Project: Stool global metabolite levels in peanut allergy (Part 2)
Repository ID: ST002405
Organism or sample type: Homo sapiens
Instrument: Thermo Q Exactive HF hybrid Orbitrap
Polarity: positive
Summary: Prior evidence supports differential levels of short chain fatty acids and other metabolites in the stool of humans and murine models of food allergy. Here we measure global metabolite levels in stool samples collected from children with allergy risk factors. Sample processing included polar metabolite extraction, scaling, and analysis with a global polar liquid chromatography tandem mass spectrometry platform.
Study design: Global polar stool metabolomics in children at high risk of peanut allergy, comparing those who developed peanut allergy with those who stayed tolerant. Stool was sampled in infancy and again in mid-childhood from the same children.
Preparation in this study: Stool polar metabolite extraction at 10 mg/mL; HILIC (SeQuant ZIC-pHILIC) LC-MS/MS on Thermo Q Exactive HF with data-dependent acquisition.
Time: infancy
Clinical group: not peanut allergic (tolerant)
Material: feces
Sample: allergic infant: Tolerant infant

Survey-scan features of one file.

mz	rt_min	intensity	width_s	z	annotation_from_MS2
114.0918	2.16	1.6e6	159	1
135.1018	2.16	1.4e6	158	1
128.9538	2.19	2.5e6	148	-
144.9823	2.54	1.4e6	159	1
104.0712	2.60	1.0e6	159	-
212.0953	2.65	4.6e6	154	1	C7H18NO4S+
371.3161	2.82	3.0e6	12	1
388.3427	2.82	1.8e6	12	1
316.2853	2.87	2.2e6	12	1	C18H38NO3+
174.1282	2.87	1.6e6	16	1
328.3216	2.87	1.3e6	12	1
259.1910	2.91	1.8e6	11	1
300.2903	2.91	1.8e6	13	-
223.0969	2.98	1.4e7	12	1
404.2074	2.98	1.2e7	14	1	C22H30NO6+
177.0550	2.98	7.0e6	11	1
149.0237	2.98	3.3e6	11	1
387.1809	2.98	2.9e6	13	1	C22H27O6+
243.1834	3.03	4.4e6	15	2
232.1701	3.03	3.9e6	12	1	C15H22NO+
288.1059	3.03	1.2e6	14	1	C16H18NO2S+
300.1599	3.09	1.4e7	17	1	C18H22NO3+
206.0673	3.09	1.6e6	9	1
116.0534	3.09	1.4e6	15	-
199.1809	3.13	4.0e6	13	1	C11H23N2O+
203.1216	3.13	2.4e6	11	1
250.1442	3.13	9.6e5	11	1	C14H20NO3+
229.1376	3.16	3.9e6	11	1
225.1964	3.19	7.8e6	13	1
187.1267	3.19	4.1e6	13	1
216.1598	3.19	2.5e6	10	1	C11H22NO3+
420.2282	3.19	1.4e6	13	1
229.1435	3.21	3.7e6	10	1
246.1703	3.21	2.2e6	12	1	C12H24NO4+
222.1491	3.21	1.7e6	12	1	C13H20NO2+
496.3404	3.21	1.0e6	18	1
589.3031	3.21	9.8e5	19	1
213.1599	3.27	6.2e7	11	1
236.1283	3.27	2.8e6	9	1	Phe-C4:0, C13H17NO3 [M+H]+
192.1021	3.27	1.2e6	9	1
210.1127	3.30	5.0e7	13	1	C11H16NO3+
171.1493	3.30	4.5e7	13	1
303.1704	3.30	1.1e7	11	1	C17H23N2O3+
228.1232	3.30	2.1e6	11	1
208.1336	3.30	1.4e6	12	1
215.1756	3.33	1.2e7	10	1	C11H23N2O2+
476.3066	3.33	3.9e6	10	1
202.1439	3.33	3.8e6	10	1	C10H20NO3+
391.2232	3.33	2.4e6	12	1
520.3331	3.33	2.3e6	12	1	undecaethylene glycol, C22H46O12 [M+NH4]+
146.1178	3.33	2.1e6	10	-	C7H16NO2+
164.1073	3.33	1.3e6	10	-
564.3609	3.33	1.2e6	15	1	C24H54NO13+
221.0745	3.37	6.5e6	12	1	2-(4-Morpholinyl)benzothiazole, C11H12N2OS [M+H]+
297.1702	3.37	1.0e6	10	2
593.3326	3.40	9.8e7	14	1
312.1443	3.40	4.9e6	10	1	C15H22NO6+
388.2544	3.40	4.0e6	10	1	C16H34O9 [M+NH4]+
432.2803	3.40	3.9e6	14	1
194.1178	3.40	3.2e6	14	1
179.0640	3.40	1.2e6	12	-
162.0586	3.40	9.8e5	8	-
550.3433	3.43	2.4e6	12	1
344.2286	3.43	2.3e6	14	1
507.3186	3.43	9.1e5	16	1
591.3185	3.46	2.5e8	14	1
201.1599	3.46	1.1e7	10	1	C10H21N2O2+
506.3179	3.46	8.5e6	10	1	C21H48NO12+
245.1860	3.46	3.1e6	10	1
157.1338	3.46	1.7e6	8	-
220.1003	3.46	1.4e6	10	-
470.3834	3.46	9.4e5	16	1
424.3059	3.50	4.5e7	10	1
462.2910	3.50	2.0e7	10	1	C19H44NO11+
300.2018	3.50	3.7e6	8	1
490.2833	3.50	3.1e6	10	1
353.2476	3.50	1.6e6	10	-
275.1391	3.50	1.5e6	10	1
389.2678	3.50	1.2e6	12	1
392.3156	3.50	1.1e6	10	1
830.5796	3.50	1.0e6	10	1
580.3553	3.50	9.7e5	10	1
357.2785	3.50	9.6e5	10	1
624.3810	3.50	9.5e5	10	1
418.2649	3.53	2.9e7	8	1	C17H40NO10+
374.2386	3.53	2.6e7	10	1	C15H36NO9+
393.2383	3.53	1.9e6	10	1
355.2627	3.53	1.9e6	12	1
832.5935	3.53	1.8e6	8	1
607.3132	3.53	1.8e6	10	1
337.1762	3.53	1.4e6	12	1
222.1127	3.53	1.1e6	24	1
623.3076	3.53	1.1e6	10	1
426.3214	3.56	5.3e7	10	1	cholic acid, C24H40O5 [M+NH4]+
319.1653	3.56	7.3e6	10	1	C17H23N2O4+
231.1705	3.56	4.7e6	13	1	C11H23N2O3+
373.2735	3.56	3.1e6	10	1
834.6091	3.56	1.7e6	8	1
256.1757	3.56	1.6e6	10	-
609.3267	3.56	1.6e6	10	1
468.2509	3.56	1.0e6	8	1
187.1443	3.59	7.1e7	20	1	N-(5-acetamidopentyl)acetamide, C9H18N2O2 [M+H]+
330.2125	3.59	4.1e6	13	1	C13H32NO8+
180.1020	3.63	2.2e7	18	1
307.1654	3.63	2.9e6	11	1	C16H23N2O4+
184.0608	3.63	1.5e6	15	1
214.1440	3.63	1.2e6	18	1
188.1283	3.66	4.7e6	28	1
206.0848	3.66	2.8e6	23	1	C8H15NO3S [M+H]+
208.0971	3.66	2.2e6	18	1	N-acetylphenylalanine, C11H13NO3 [M+H]+
184.0972	3.66	1.8e6	26	-	C9H14NO3+
121.0652	3.66	9.4e5	21	-
188.0742	3.69	2.5e6	16	1
174.1126	3.71	1.5e7	28	-
117.1027	3.71	1.1e6	12	-
144.0479	3.77	1.5e7	15	1
194.1178	3.77	1.2e7	17	1
145.0975	3.77	2.3e6	15	1
204.1234	3.77	1.6e6	25	-
173.0869	3.77	1.4e6	12	-
143.1182	3.77	1.2e6	15	1
307.1660	3.79	1.1e6	20	-	C16H23N2O4+
114.0917	3.82	1.7e7	21	1
132.1023	3.82	1.2e6	27	1
175.1158	3.82	9.9e5	24	-
173.1286	3.85	3.3e8	27	1	N-(4-acetamidobutyl)acetamide, C8H16N2O2 [M+H]+
131.1181	3.85	8.8e6	22	1
170.0749	3.85	8.2e6	16	1
212.0953	3.91	4.2e6	26	1	C7H18NO4S+
183.1131	3.91	3.6e6	18	-	C9H15N2O2+
217.1549	3.91	1.4e6	29	-
235.1803	3.91	1.3e6	32	1	C14H23N2O+
174.1259	3.91	1.3e6	25	-
152.0710	3.94	2.1e6	13	1
173.1695	3.94	1.5e6	24	-
173.0876	3.96	1.4e6	18	1
188.0920	3.96	1.3e6	20	-
100.0583	3.99	1.4e6	7	-
100.0941	4.01	1.8e6	4	-
104.0711	4.03	1.0e7	18	1
100.0580	4.03	2.1e6	4	-
100.0943	4.08	2.6e6	4	-
173.1703	4.08	1.3e6	23	-
173.0884	4.08	9.2e5	8	-
100.0947	4.11	2.4e6	8	-
141.1026	4.11	9.8e5	20	-	C7H13N2O+
100.0762	4.14	4.6e8	20	1
199.1442	4.14	3.9e7	13	1
101.0732	4.14	1.0e6	14	-
100.0943	4.16	2.9e6	9	1
132.1024	4.19	9.5e5	21	-
100.0583	4.25	2.0e6	8	-
100.0947	4.25	1.5e6	12	-
206.1389	4.28	3.4e7	28	1
168.1134	4.28	1.0e7	25	1
100.0944	4.30	1.6e6	7	-
100.0587	4.35	9.2e5	4	1
118.0866	4.37	4.0e7	22	-
86.0607	4.37	1.8e7	18	-
181.0975	4.39	1.2e6	22	-	C9H13N2O2+
119.0900	4.46	1.3e6	19	-
131.0818	4.51	1.7e7	19	1
217.1550	4.51	2.8e6	27	-
323.1603	4.53	4.4e6	36	-	C16H23N2O5+
88.0764	4.53	1.8e6	15	-
235.1808	4.53	1.5e6	81	-	C14H23N2O+
159.1133	4.55	1.3e6	21	1
89.0716	4.57	7.7e6	17	1
192.0690	4.62	2.4e7	38	1
190.0501	4.62	1.7e7	37	1
140.0344	4.62	5.1e6	25	1
247.1081	4.62	5.0e6	30	-	N-Acetyltryptophan, C13H14N2O3 [M+H]+
144.0658	4.62	2.4e6	24	1
144.9824	4.71	2.2e6	16	1
160.0970	4.73	2.0e7	43	1
265.1184	4.73	1.2e7	34	1
90.0556	4.73	2.6e6	19	-
154.0633	4.80	9.3e5	5	-
112.0874	4.83	2.1e6	20	-
155.0950	4.85	1.7e6	23	1
154.0977	4.87	2.0e8	26	1	N-Acetylhistamine, C7H11N3O [M+H]+
187.1444	4.91	7.7e6	34	-
95.0610	4.91	5.4e6	23	1
120.0660	4.91	3.9e6	19	-
153.0664	4.91	2.7e6	22	1
127.0506	4.98	3.8e6	17	1
69.0456	5.00	5.0e6	15	1
161.0923	5.02	8.4e6	24	1
157.0974	5.04	5.6e6	25	1
174.1239	5.09	6.9e6	22	1
115.0507	5.11	1.0e7	18	1
229.1550	5.11	1.0e7	90	1
203.1393	5.11	1.0e7	30	1
215.1393	5.11	8.9e6	26	1
156.0771	5.11	1.5e6	15	1	C6H10N3O2+
233.1499	5.16	3.4e6	28	1
102.0919	5.16	2.5e6	21	1
235.1809	5.16	1.7e6	38	-	C14H23N2O+
202.1804	5.26	1.8e7	37	1
147.0767	5.26	2.6e6	21	1	Asparagine methyl ester, C5H10N2O3 [M+H]+
506.2776	5.26	1.2e6	26	1
222.0989	5.28	2.8e6	15	1
151.0619	5.30	1.5e6	16	1
252.1093	5.36	6.3e6	18	1
170.0815	5.39	2.5e6	19	-	C8H12NO3+
124.0651	5.41	1.2e6	6	-
186.0766	5.46	1.1e6	30	1
146.0814	5.48	1.1e7	65	-
124.0397	5.50	2.7e8	26	1
168.0659	5.57	3.5e6	17	1
141.0661	5.57	3.1e6	16	1
124.0154	5.57	1.3e6	17	1
124.0651	5.62	1.2e6	8	-
226.1190	5.65	2.2e6	30	-
206.0815	5.67	3.2e7	22	-
240.0869	5.67	2.3e6	21	-	C11H14NO5+
113.0714	5.67	1.3e6	14	-
124.0647	5.67	1.1e6	8	-
276.1080	5.71	6.8e6	26	1
223.1081	5.71	2.3e6	15	1
207.0849	5.73	2.7e6	15	1
104.0712	5.73	1.8e6	29	-
184.1084	5.78	1.5e7	22	1	C8H14N3O2+
212.1033	5.78	1.3e6	9	-
88.0764	5.82	9.1e6	35	1
113.0351	5.82	3.6e6	15	1
190.1077	5.84	1.6e7	33	-
247.1445	5.87	3.0e6	19	1	Hypaphorine, C14H19N2O2 [M]+
264.0904	5.89	1.4e7	22	1	C10H18NO5S+
189.1237	5.92	8.4e6	38	1
116.0711	5.94	2.4e7	20	1
259.1294	5.94	1.4e6	28	1	C11H19N2O5+
167.0567	5.96	6.3e6	16	1
236.1133	5.96	2.7e6	17	1
157.0978	5.96	1.2e6	19	1
178.0538	5.96	9.1e5	25	-
134.0815	5.98	2.8e7	19	1
188.0922	6.07	5.0e6	33	-
154.0502	6.07	3.3e6	23	1
268.1043	6.07	1.5e6	16	1	C10H14N5O4+
245.1136	6.07	1.2e6	18	-
161.1005	6.10	2.0e6	30	-
258.1170	6.10	9.3e5	7	1
160.0971	6.17	3.5e7	33	-
257.1134	6.17	2.6e7	20	1	C11H17N2O5+
100.0763	6.17	2.0e7	30	1
158.0815	6.17	1.0e7	42	1
172.0972	6.17	2.4e6	39	1	C8H14NO3+
218.1030	6.17	1.9e6	26	1	C9H16NO5+
235.1808	6.17	1.5e6	70	-	C14H23N2O+
134.0275	6.17	1.4e6	20	-
244.0973	6.17	1.2e6	15	-
216.1236	6.23	3.6e6	26	-
119.0820	6.25	1.0e6	12	-
260.1608	6.27	2.6e6	25	1	C11H22N3O4+
167.0456	6.27	1.3e6	18	-
157.0613	6.30	9.3e5	15	1
217.1188	6.34	8.3e6	28	-
220.1183	6.39	9.5e7	26	1
242.1002	6.39	8.3e6	24	1
176.0716	6.39	4.1e6	17	1
433.2384	6.39	1.5e6	13	-	C20H37N2O6S+
136.0620	6.44	1.7e8	19	1
137.0592	6.44	2.3e6	15	1
130.0866	6.49	4.6e6	19	1
212.1031	6.49	4.1e6	44	1
219.1345	6.49	2.9e6	34	-
198.0741	6.49	2.2e6	18	1
137.0462	6.49	1.3e6	11	1
176.0920	6.52	1.1e8	22	1
148.0970	6.52	7.1e6	19	1	C6H14NO3+
131.0707	6.57	1.3e6	19	-
433.2365	6.59	3.9e6	15	1	C20H37N2O6S+
90.0557	6.59	3.3e6	21	-
132.0658	6.61	1.9e7	24	1
206.1027	6.61	4.7e6	23	1
168.0328	6.61	3.9e6	16	1
167.0700	6.61	1.1e6	16	1
166.0728	6.64	9.3e7	19	1
171.0767	6.64	6.0e7	25	1
86.0608	6.64	1.5e7	24	1
74.0609	6.64	4.8e6	10	1
174.1130	6.64	1.5e6	10	1
240.0864	6.67	1.5e6	13	1
270.1344	6.69	1.2e6	12	1	C13H20NO5+
114.0555	6.71	5.4e6	25	1
270.1329	6.74	1.3e6	12	1	C13H20NO5+
146.0814	6.76	4.3e7	25	1
189.0873	6.76	1.1e7	21	-
203.1032	6.76	1.1e6	23	-
185.1112	6.79	1.3e6	17	1
143.0818	6.84	1.0e7	16	1
258.0953	6.84	2.9e6	14	1
226.0826	6.84	2.3e6	12	1	C9H12N3O4+
294.1551	6.84	1.5e6	20	1
186.0766	6.84	1.4e6	18	1
236.1131	6.86	2.0e7	19	1
204.0870	6.86	1.1e7	19	1
208.0642	6.86	7.8e6	24	-
141.0661	6.86	5.8e6	19	-
138.0554	6.86	1.4e6	18	1
241.1548	6.95	1.6e7	20	1
144.0659	6.95	2.0e6	33	1
166.0475	6.97	1.5e6	15	1
229.1550	7.00	1.8e7	22	1
166.1245	7.00	9.4e5	10	1
115.0870	7.02	3.7e7	15	1
166.0489	7.02	1.0e6	13	1
103.0548	7.04	2.4e6	18	-
166.0865	7.07	3.1e8	20	1	C9H12NO2+
120.0812	7.07	5.0e7	20	1
176.1137	7.09	2.1e7	18	-
224.1148	7.09	1.0e6	19	-
129.1051	7.09	1.0e6	18	-
159.0282	7.18	1.4e6	19	-
162.0764	7.20	2.3e7	32	1
137.0460	7.20	1.6e7	19	1
120.0663	7.20	1.8e6	18	1
112.0511	7.31	1.3e7	16	1
212.0954	7.31	1.1e7	56	1
228.0982	7.31	7.4e6	14	1
172.0971	7.31	3.7e6	24	1	C8H14NO3+
175.1082	7.31	3.3e6	19	-
158.0816	7.31	2.2e6	33	-
174.0765	7.31	2.0e6	18	1	C7H12NO4+
187.1082	7.31	1.9e6	39	-
104.0713	7.31	1.8e6	19	-
151.0428	7.31	1.4e6	16	-
217.1188	7.31	1.4e6	30	-	C9H17N2O4+
114.0919	7.31	1.3e6	16	-
135.1019	7.31	1.1e6	43	-
188.0921	7.33	4.3e6	37	-	C8H14NO4+
167.0375	7.43	1.5e7	25	-
217.1550	7.43	1.4e6	16	-	C10H21N2O3+
148.0970	7.47	9.6e6	18	-
182.0677	7.47	6.5e6	15	1
237.1236	7.49	1.7e6	15	1	C12H17N2O3+
132.0747	7.49	1.4e6	9	-
133.0996	7.56	1.0e6	18	-
132.1287	7.58	1.4e6	6	3
132.0747	7.60	2.4e6	20	1
132.1022	7.65	4.6e8	21	1
86.0972	7.65	3.9e7	19	1
139.1192	7.65	1.6e7	18	-
137.0269	7.68	5.4e7	25	1
119.0166	7.68	5.1e6	29	-
268.1216	7.68	4.8e6	15	1	C10H22NO5S+
132.1302	7.68	2.2e6	16	3
132.0755	7.68	2.1e6	6	-
246.1086	7.70	5.1e7	22	1
206.1026	7.70	1.3e7	31	1
150.0776	7.76	1.6e7	13	1
169.0975	7.76	5.7e6	13	-
118.0504	7.76	2.4e6	8	-
247.1109	7.76	1.3e6	25	-
198.0875	7.79	6.6e7	8	1
162.0763	7.79	1.8e7	6	1
144.0657	7.79	5.3e6	6	-
141.0954	7.79	2.2e6	6	-
134.0814	7.79	1.9e6	9	-
324.1303	7.79	1.8e6	14	1
187.1082	7.79	1.1e6	9	-
280.1378	7.79	1.0e6	11	-
208.0607	7.81	1.9e7	8	1
160.0971	7.81	1.7e7	10	1
141.0967	7.81	5.7e6	5	-
130.0503	7.81	3.2e6	27	-
324.1276	7.81	1.6e6	10	1
280.1404	7.81	1.0e6	15	-
162.0552	7.81	9.7e5	11	-
186.1128	7.84	1.9e6	13	1	C9H16NO3+
230.0436	7.84	9.8e5	13	1
141.0054	7.84	9.5e5	12	-
141.0660	7.86	1.6e9	12	1
123.0556	7.86	1.6e8	12	1
95.0610	7.86	1.0e7	10	1
142.0633	7.86	9.3e6	12	-
81.0455	7.86	6.2e6	8	1
122.0717	7.86	2.6e6	8	-
140.6684	7.92	1.2e6	12	-
137.0272	7.92	1.1e6	7	-
187.0582	7.95	3.8e6	17	1
129.0551	7.98	4.7e6	12	1	C6H9O3+
112.0511	8.01	7.6e6	12	1
147.0655	8.01	3.7e6	16	1
300.1455	8.01	1.2e6	28	1
132.1022	8.04	5.2e8	19	1
86.0972	8.04	5.6e7	15	1
182.1028	8.04	2.4e6	14	-
101.0604	8.04	2.2e6	17	-
92.1109	8.04	1.9e6	15	-
118.1096	8.04	1.7e6	12	-
211.0693	8.04	1.4e6	10	1
300.1428	8.04	1.2e6	24	1
133.0995	8.04	1.1e6	19	-
320.1802	8.04	1.0e6	12	-
139.1193	8.07	2.6e7	13	-
189.0872	8.07	2.5e7	10	1
212.1132	8.07	1.0e7	15	1
217.0687	8.07	5.7e6	17	1
